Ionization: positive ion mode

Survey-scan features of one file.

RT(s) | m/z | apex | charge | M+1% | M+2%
114 | 147.045 | 8.6e1 | - | - | -
114 | 152.057 | 7.4e1 | - | - | -
118 | 132.100 | 3.4e2 | 1 | 10 | -
118 | 348.070 | 2.9e2 | - | - | -
119 | 269.109 | 3.6e2 | - | - | -
120 | 136.061 | 2.9e2 | - | - | -
123 | 132.099 | 4.9e2 | - | - | -
123 | 152.058 | 1.5e2 | - | - | -
128 | 334.162 | 9.9e1 | - | - | -
131 | 229.155 | 1.1e2 | - | - | -
133 | 158.963 | 7.1e1 | - | - | -
137 | 335.133 | 6.8e1 | - | - | -
146 | 305.121 | 9.3e1 | - | - | -
154 | 120.076 | 6.0e2 | - | - | -
154 | 167.089 | 1.5e2 | - | - | -
154 | 121.084 | 1.2e2 | - | - | -
154 | 434.160 | 7.1e1 | - | - | -
159 | 384.115 | 6.6e1 | - | - | -
162 | 158.961 | 6.6e1 | - | - | -
163 | 220.118 | 3.0e2 | 1 | 18 | -
163 | 404.153 | 7.1e1 | - | - | -
165 | 219.136 | 7.7e1 | - | - | -
172 | 219.050 | 1.1e2 | - | - | -
172 | 259.046 | 1.0e2 | - | - | -
172 | 203.141 | 7.3e1 | - | - | -
172 | 158.961 | 7.1e1 | - | - | -
176 | 474.170 | 4.0e2 | - | - | -
176 | 319.137 | 1.6e2 | - | - | -
182 | 298.097 | 7.0e1 | - | - | -
184 | 501.121 | 1.3e2 | - | - | -
189 | 448.193 | 4.5e2 | 1 | 25 | -
192 | 205.097 | 2.0e2 | 1 | 15 | -
192 | 189.073 | 8.5e1 | - | - | -
194 | 307.166 | 7.1e1 | 1 | 17 | -
196 | 561.243 | 1.6e2 | - | - | -
198 | 359.229 | 7.1e1 | - | - | -
200 | 158.962 | 8.0e1 | - | - | -
211 | 611.159 | 8.4e1 | - | - | -
214 | 347.134 | 1.2e2 | - | - | -
216 | 613.137 | 6.7e1 | - | - | -
217 | 581.143 | 4.9e3 | 1 | 36 | 11
217 | 603.132 | 1.6e2 | - | - | -
217 | 1161.294 | 1.5e2 | 1 | 61 | -
217 | 580.141 | 1.2e2 | - | - | -
217 | 436.170 | 1.0e2 | 1 | 25 | -
217 | 579.132 | 7.0e1 | - | - | -
217 | 1183.274 | 6.8e1 | - | - | -
217 | 436.175 | 1.3e2 | 1 | 24 | -
218 | 438.189 | 1.7e2 | - | - | -
226 | 408.179 | 9.4e1 | - | - | -
227 | 595.163 | 2.2e2 | 1 | 34 | -
228 | 406.166 | 7.8e1 | 1 | 22 | -
229 | 580.145 | 1.3e2 | - | - | -
229 | 613.144 | 1.1e2 | 1 | 32 | -
229 | 579.142 | 7.7e1 | - | - | -
230 | 727.202 | 7.7e1 | - | - | -
231 | 603.132 | 2.0e2 | 1 | 31 | -
231 | 634.068 | 7.5e1 | - | - | -
232 | 581.142 | 5.2e3 | 1 | 38 | 11
232 | 563.143 | 1.7e2 | - | - | -
232 | 1161.291 | 1.2e2 | 1 | 66 | -
232 | 1183.272 | 7.1e1 | - | - | -
233 | 565.145 | 5.1e3 | - | - | -
233 | 566.156 | 2.1e3 | 1 | 29 | -
233 | 547.144 | 2.2e2 | - | - | -
235 | 664.081 | 1.2e2 | - | - | -
235 | 209.155 | 8.1e1 | - | - | -
236 | 449.107 | 2.1e2 | - | - | -
236 | 633.142 | 1.9e2 | 1 | 26 | -
236 | 610.152 | 1.6e2 | - | - | -
236 | 643.153 | 1.2e2 | 1 | 34 | -
236 | 665.082 | 1.2e2 | - | - | -
236 | 1221.322 | 7.5e1 | - | - | -
236 | 1274.224 | 6.7e1 | - | - | -
236 | 611.155 | 5.1e3 | 1 | 45 | 14
236 | 609.141 | 6.9e1 | - | - | -
237 | 515.136 | 7.8e1 | - | - | -
239 | 596.175 | 7.3e1 | - | - | -
240 | 595.164 | 3.4e2 | - | - | -
242 | 209.153 | 6.9e1 | - | - | -
243 | 652.803 | 8.2e1 | 2 | 75 | -
244 | 565.147 | 4.5e3 | 1 | 37 | 11
244 | 587.137 | 1.8e2 | 1 | 28 | -
244 | 547.142 | 1.4e2 | - | - | -
245 | 727.210 | 1.2e2 | 1 | 38 | -
246 | 340.070 | 6.4e2 | - | - | -
246 | 730.045 | 1.7e2 | - | - | -
246 | 434.017 | 7.9e1 | - | - | -
246 | 1068.113 | 7.0e1 | - | - | -
247 | 611.163 | 1.1e2 | - | - | -
247 | 450.109 | 4.7e2 | 1 | 24 | -
248 | 448.099 | 8.6e1 | - | - | -
248 | 471.089 | 6.3e1 | - | - | -
250 | 566.156 | 2.8e3 | 1 | 30 | 6
250 | 1151.287 | 1.3e2 | 1 | 52 | -
250 | 1129.299 | 1.1e2 | 1 | 50 | -
250 | 618.067 | 8.4e1 | 1 | 63 | -
250 | 1693.468 | 6.6e1 | - | - | -
250 | 547.143 | 3.3e2 | 1 | 32 | -
250 | 587.137 | 2.6e2 | 1 | 28 | 11
250 | 1182.218 | 9.3e1 | 1 | 101 | -
254 | 655.189 | 1.3e2 | 1 | 25 | -
257 | 596.170 | 3.8e3 | 1 | 32 | 8
257 | 617.151 | 2.6e2 | 1 | 31 | -
257 | 648.081 | 2.0e2 | - | - | -
258 | 433.111 | 4.1e2 | 1 | 26 | -
258 | 617.144 | 2.6e2 | 1 | 30 | -
258 | 649.086 | 1.7e2 | 1 | 34 | 20
258 | 1242.240 | 1.6e2 | 1 | 97 | -
258 | 1211.307 | 1.1e2 | - | - | -
261 | 480.221 | 4.4e2 | 1 | 27 | 8
263 | 779.179 | 1.1e2 | - | - | -
264 | 757.198 | 4.8e3 | 1 | 39 | 12
264 | 565.154 | 2.2e2 | 1 | 31 | -
264 | 596.172 | 1.3e2 | - | - | -
264 | 179.071 | 8.6e1 | - | - | -
264 | 756.188 | 6.9e1 | - | - | -
264 | 810.111 | 6.5e1 | - | - | -
264 | 811.125 | 6.3e1 | - | - | -
265 | 626.180 | 3.4e3 | 1 | 32 | 7
265 | 787.208 | 3.2e3 | 1 | 39 | 14
265 | 647.157 | 2.3e2 | 1 | 32 | 13
265 | 463.121 | 2.1e2 | 1 | 26 | -
265 | 482.236 | 2.0e2 | 1 | 22 | -
265 | 1271.336 | 6.5e1 | - | - | -
266 | 678.088 | 1.6e2 | 1 | 69 | 26
266 | 1302.249 | 9.0e1 | 1 | 99 | -
268 | 480.220 | 4.8e2 | 1 | 25 | -
270 | 482.236 | 9.8e1 | 1 | 27 | -
272 | 683.142 | 3.5e2 | 1 | 32 | -
273 | 279.170 | 6.5e1 | - | - | -
273 | 433.112 | 3.4e2 | 1 | 29 | -
275 | 757.195 | 1.3e2 | 1 | 41 | -
276 | 787.210 | 9.5e1 | 1 | 48 | 19
278 | 347.168 | 2.1e2 | - | - | -
279 | 339.071 | 2.3e2 | 1 | 19 | -
279 | 543.185 | 1.4e2 | 1 | 31 | -
280 | 503.189 | 5.4e2 | 1 | 31 | -
280 | 311.126 | 1.9e2 | - | - | -
280 | 341.138 | 1.6e2 | - | - | -
280 | 323.126 | 1.3e2 | - | - | -
280 | 520.190 | 1.0e2 | - | - | -
280 | 538.227 | 9.7e1 | 1 | 43 | -
280 | 358.144 | 7.8e1 | - | - | -
280 | 757.197 | 3.2e2 | 1 | 40 | 13
281 | 787.211 | 8.2e1 | - | - | -
281 | 147.045 | 9.4e1 | - | - | -
283 | 463.122 | 5.2e2 | - | - | -
285 | 449.108 | 1.2e2 | - | - | -
285 | 339.070 | 9.0e1 | 1 | 16 | -
291 | 823.200 | 1.2e2 | - | - | -
291 | 801.221 | 6.8e3 | 1 | 35 | 13
291 | 804.223 | 2.1e2 | - | - | -
291 | 795.145 | 6.5e1 | - | - | -
292 | 741.201 | 5.5e3 | 1 | 39 | 11
292 | 763.183 | 1.1e2 | 1 | 37 | 11
292 | 177.055 | 6.9e1 | - | - | -
292 | 331.079 | 5.0e2 | 1 | 21 | -
292 | 493.132 | 3.9e2 | 1 | 30 | -
293 | 772.216 | 4.1e3 | 1 | 31 | 8
293 | 825.137 | 1.1e2 | - | - | -
293 | 793.192 | 2.0e2 | - | - | -
295 | 655.185 | 3.5e2 | 1 | 27 | -
295 | 347.073 | 1.1e2 | - | - | -
295 | 385.127 | 7.0e1 | - | - | -
297 | 515.152 | 1.5e2 | - | - | -
299 | 182.191 | 9.8e1 | - | - | -
300 | 671.189 | 6.8e1 | 1 | 34 | -
302 | 639.189 | 1.2e3 | 1 | 31 | 11
306 | 577.153 | 5.3e2 | 1 | 33 | 8
307 | 625.174 | 3.7e2 | 1 | 30 | -
308 | 741.203 | 7.6e2 | 1 | 40 | 14
310 | 801.224 | 1.6e2 | 1 | 31 | -
310 | 802.219 | 6.7e1 | - | - | -
311 | 771.213 | 5.1e2 | 1 | 41 | 14
315 | 353.086 | 2.6e2 | 1 | 19 | -
316 | 859.191 | 1.4e2 | 1 | 39 | -
318 | 494.129 | 1.5e3 | - | - | -
318 | 985.259 | 8.8e2 | 1 | 46 | 18
318 | 495.140 | 4.5e2 | - | - | -
318 | 1038.170 | 1.1e2 | - | - | -
318 | 331.081 | 9.5e1 | - | - | -
318 | 1039.190 | 8.7e1 | - | - | -
319 | 492.124 | 1.0e2 | - | - | -
319 | 592.057 | 7.0e1 | 1 | 33 | -
320 | 463.121 | 3.2e2 | 1 | 26 | -
320 | 214.179 | 1.1e2 | - | - | -
320 | 507.115 | 6.4e1 | - | - | -
328 | 659.198 | 7.0e1 | - | - | -
330 | 744.215 | 8.1e1 | - | - | -
331 | 831.229 | 3.8e2 | 1 | 38 | 12
331 | 493.131 | 4.4e2 | - | - | -
331 | 494.141 | 1.2e2 | - | - | -
332 | 689.209 | 4.7e2 | 1 | 38 | 12
332 | 719.218 | 5.3e2 | 1 | 34 | 11
332 | 720.216 | 2.0e2 | 1 | 30 | -
332 | 759.211 | 1.2e2 | 1 | 41 | 24
332 | 754.255 | 6.8e1 | - | - | -
338 | 659.196 | 1.1e2 | - | - | -
339 | 719.219 | 1.0e2 | 1 | 42 | -
340 | 801.222 | 4.0e2 | 1 | 41 | 16
342 | 567.171 | 7.0e1 | 1 | 32 | -
344 | 689.206 | 4.9e2 | 1 | 38 | 11
344 | 158.962 | 1.0e2 | - | - | -
346 | 771.217 | 7.4e1 | - | - | -
347 | 213.148 | 8.4e1 | - | - | -
349 | 579.134 | 1.1e2 | - | - | -
350 | 557.165 | 2.1e2 | 1 | 29 | -
357 | 1704.705 | 7.9e1 | - | - | -
363 | 699.191 | 1.2e2 | 1 | 41 | 16
364 | 659.199 | 6.7e1 | 1 | 42 | -
369 | 158.962 | 1.1e2 | - | - | -
369 | 689.208 | 9.1e1 | - | - | -
379 | 430.125 | 7.9e1 | - | - | -
380 | 399.200 | 8.1e1 | - | - | -
384 | 873.181 | 1.1e2 | 1 | 56 | -
385 | 761.228 | 1.3e3 | 1 | 39 | 11
385 | 557.163 | 5.5e2 | 1 | 33 | -
385 | 801.220 | 3.6e2 | 1 | 38 | -
385 | 796.266 | 2.3e2 | 1 | 48 | 17
420 | 599.305 | 7.3e1 | 1 | 26 | -
425 | 331.079 | 4.7e2 | - | - | -
425 | 332.087 | 9.1e1 | - | - | -
427 | 527.152 | 2.3e2 | - | - | -
430 | 351.212 | 5.7e2 | 1 | 26 | -
430 | 275.198 | 5.5e2 | 1 | 22 | 5
430 | 293.210 | 3.4e2 | - | - | -
430 | 710.367 | 2.6e2 | - | - | -
430 | 711.373 | 2.0e2 | - | - | -
430 | 195.138 | 1.5e2 | 1 | 18 | -
430 | 383.154 | 8.1e1 | - | - | -
430 | 276.208 | 1.2e2 | - | - | -
430 | 266.061 | 7.3e1 | - | - | -
430 | 679.440 | 6.4e1 | - | - | -
434 | 158.962 | 1.2e2 | - | - | -
438 | 527.150 | 9.9e1 | - | - | -
438 | 130.967 | 7.1e1 | - | - | -
455 | 307.088 | 8.4e1 | - | - | -
456 | 353.227 | 5.5e2 | - | - | -
456 | 295.225 | 3.2e2 | 1 | 22 | -
456 | 717.410 | 9.1e1 | 1 | 43 | -
456 | 149.134 | 8.3e1 | - | - | -
456 | 366.149 | 6.9e1 | 1 | 39 | -
456 | 277.216 | 2.4e2 | 1 | 21 | -
456 | 195.139 | 1.8e2 | 1 | 14 | -
456 | 266.060 | 7.6e1 | - | - | -
456 | 385.166 | 7.6e1 | 1 | 31 | 63
456 | 683.471 | 7.4e1 | - | - | -
462 | 482.230 | 5.9e2 | 1 | 52 | -
462 | 179.140 | 5.8e2 | - | - | -
462 | 161.130 | 4.6e2 | - | - | -
462 | 269.084 | 1.7e2 | 1 | 20 | 75
462 | 237.148 | 1.4e2 | - | - | -
462 | 238.064 | 1.3e2 | - | - | -
462 | 180.147 | 1.1e2 | - | - | -
462 | 162.137 | 9.5e1 | - | - | -
462 | 197.153 | 1.8e2 | 1 | 18 | -
462 | 279.091 | 1.3e2 | - | - | -
477 | 549.304 | 4.0e2 | 1 | 31 | 9
477 | 301.252 | 1.2e2 | 1 | 16 | -
477 | 531.295 | 1.0e2 | 1 | 36 | -
477 | 638.240 | 1.2e2 | 1 | 60 | -
477 | 607.312 | 1.2e2 | 1 | 38 | 15
478 | 567.312 | 1.6e2 | 1 | 36 | -
506 | 158.962 | 1.2e2 | - | - | -
546 | 409.160 | 3.1e2 | 1 | 24 | 6
546 | 105.070 | 1.1e2 | - | - | -
546 | 474.248 | 6.6e1 | - | - | -
547 | 387.177 | 6.9e2 | 1 | 27 | -
547 | 432.236 | 3.1e2 | 1 | 26 | -
547 | 418.222 | 1.3e2 | - | - | -
608 | 158.963 | 8.6e1 | - | - | -
618 | 353.268 | 2.4e2 | 1 | 24 | -
618 | 659.366 | 8.5e1 | 1 | 35 | -
619 | 699.356 | 2.4e2 | 1 | 38 | -
619 | 694.404 | 9.0e1 | - | - | -
619 | 730.288 | 8.0e1 | 1 | 51 | 23
620 | 497.310 | 9.9e1 | - | - | -
626 | 476.278 | 1.2e2 | 1 | 34 | -
629 | 518.323 | 6.0e2 | 1 | 28 | -
630 | 520.303 | 6.7e1 | - | - | -
635 | 353.268 | 2.3e2 | 1 | 22 | -
635 | 694.400 | 8.9e1 | 1 | 49 | -
636 | 699.358 | 2.1e2 | 1 | 40 | 16
636 | 730.282 | 7.8e1 | - | - | -
639 | 158.962 | 7.2e1 | - | - | -
641 | 476.278 | 1.5e2 | 1 | 29 | -
643 | 518.322 | 4.4e2 | 1 | 35 | 8
658 | 277.217 | 1.2e2 | 1 | 22 | -
669 | 333.243 | 2.2e2 | 1 | 29 | -
670 | 527.242 | 6.5e1 | - | - | -
674 | 520.337 | 7.2e2 | 1 | 32 | -
679 | 579.281 | 9.2e1 | - | - | -
679 | 353.267 | 8.9e1 | - | - | -
682 | 537.304 | 6.4e1 | - | - | -
683 | 522.282 | 6.5e1 | 1 | 36 | -
686 | 478.291 | 3.0e2 | - | - | -
689 | 479.297 | 7.5e1 | - | - | -
689 | 333.244 | 7.3e1 | - | - | -
690 | 520.338 | 6.8e2 | 1 | 30 | -
690 | 335.262 | 9.4e1 | - | - | -
692 | 487.245 | 1.1e2 | - | - | -
692 | 335.255 | 1.0e2 | - | - | -
695 | 537.305 | 1.0e2 | 1 | 28 | -
725 | 454.294 | 6.6e1 | - | - | -
729 | 496.340 | 2.4e2 | 1 | 32 | -
749 | 522.357 | 6.8e1 | - | - | -
752 | 522.352 | 6.4e1 | 1 | 49 | -
783 | 139.989 | 6.7e1 | - | - | -
814 | 139.989 | 8.0e1 | - | - | -
817 | 139.991 | 8.1e1 | - | - | -
817 | 447.249 | 7.9e1 | 1 | 20 | -
818 | 539.189 | 6.4e1 | 1 | 32 | -
819 | 311.257 | 2.9e2 | 1 | 21 | -
819 | 505.251 | 1.2e2 | 1 | 30 | 9
835 | 139.989 | 8.3e1 | - | - | -
838 | 184.988 | 6.4e1 | - | - | -
852 | 497.310 | 7.2e1 | 1 | 24 | -
854 | 531.404 | 2.2e2 | 1 | 44 | 11
854 | 711.467 | 1.1e2 | - | - | -
854 | 549.417 | 9.2e1 | 1 | 46 | -
854 | 384.191 | 6.4e1 | 2 | 44 | -
855 | 733.447 | 2.3e2 | 1 | 43 | 14
858 | 633.416 | 8.2e1 | 1 | 51 | -
880 | 637.306 | 6.6e1 | 1 | 28 | -
881 | 184.987 | 7.3e1 | - | - | -
882 | 447.251 | 1.7e2 | 1 | 24 | -
882 | 465.260 | 1.6e2 | - | - | -
884 | 505.254 | 1.2e2 | - | - | -
891 | 143.961 | 7.4e1 | - | - | -
894 | 243.885 | 8.8e1 | 1 | 17 | -
895 | 505.261 | 7.8e1 | - | - | -
904 | 113.015 | 9.4e1 | - | - | -
906 | 243.885 | 9.2e1 | - | - | -
907 | 184.987 | 1.2e2 | - | - | -
908 | 139.989 | 2.2e2 | - | - | -
908 | 112.517 | 1.1e2 | - | - | -
908 | 100.011 | 6.9e1 | - | - | -
909 | 141.984 | 1.2e2 | - | - | -
909 | 140.995 | 8.8e1 | - | - | -
910 | 100.508 | 2.1e2 | - | - | -
910 | 507.269 | 7.3e1 | - | - | -
911 | 111.520 | 1.6e2 | - | - | -
912 | 111.015 | 8.1e2 | - | - | -
912 | 184.986 | 1.2e2 | 1 | 9 | -
913 | 112.014 | 4.5e2 | - | - | -
914 | 143.962 | 1.3e2 | - | - | -
914 | 186.982 | 6.5e1 | - | - | -
918 | 593.275 | 2.8e2 | 1 | 44 | 13
921 | 427.302 | 7.9e1 | - | - | -
925 | 141.985 | 9.6e1 | - | - | -
931 | 538.529 | 6.3e1 | - | - | -
932 | 580.576 | 6.7e1 | - | - | -
933 | 144.984 | 6.9e1 | - | - | -
933 | 140.998 | 7.0e1 | - | - | -
934 | 538.533 | 6.6e1 | - | - | -
935 | 540.546 | 6.6e1 | - | - | -
935 | 576.549 | 6.7e1 | - | - | -
936 | 566.567 | 6.4e1 | - | - | -
938 | 937.590 | 1.2e2 | 1 | 53 | -
938 | 140.994 | 6.9e1 | - | - | -
939 | 578.570 | 6.4e1 | - | - | -
939 | 550.535 | 7.3e1 | - | - | -
940 | 622.625 | 6.7e1 | - | - | -
942 | 562.533 | 6.9e1 | - | - | -
945 | 564.547 | 8.3e1 | 1 | 51 | -
945 | 616.580 | 6.4e1 | - | - | -
946 | 634.626 | 6.9e1 | - | - | -
947 | 604.580 | 6.4e1 | - | - | -
949 | 566.568 | 7.5e1 | - | - | -
949 | 552.547 | 8.3e1 | - | - | -
951 | 622.624 | 6.5e1 | - | - | -
951 | 566.562 | 9.0e1 | - | - | -
951 | 604.575 | 7.4e1 | - | - | -
953 | 554.561 | 7.1e1 | - | - | -
955 | 538.532 | 7.5e1 | - | - | -
955 | 604.585 | 7.3e1 | - | - | -
955 | 582.592 | 6.4e1 | - | - | -
957 | 441.315 | 7.8e1 | 1 | 22 | -
957 | 284.294 | 2.2e2 | 1 | 22 | -
957 | 552.551 | 9.4e1 | 1 | 45 | -
957 | 634.631 | 7.0e1 | - | - | -
958 | 144.984 | 6.7e1 | - | - | -
958 | 622.624 | 8.6e1 | - | - | -
958 | 650.656 | 7.7e1 | - | - | -
958 | 620.610 | 7.2e1 | - | - | -
959 | 648.635 | 7.4e1 | - | - | -
960 | 578.563 | 9.8e1 | - | - | -
960 | 604.579 | 8.6e1 | 1 | 51 | -
960 | 608.607 | 7.3e1 | - | - | -
960 | 596.612 | 6.8e1 | - | - | -
961 | 310.305 | 1.2e3 | - | - | -
961 | 311.313 | 3.5e2 | - | - | -
961 | 367.285 | 1.9e2 | 1 | 25 | -
963 | 576.549 | 7.1e1 | - | - | -
964 | 554.568 | 6.5e1 | - | - | -
964 | 590.567 | 7.6e1 | - | - | -
965 | 566.564 | 9.0e1 | 1 | 49 | -
966 | 594.596 | 9.4e1 | - | - | -
967 | 582.593 | 7.0e1 | 1 | 52 | -
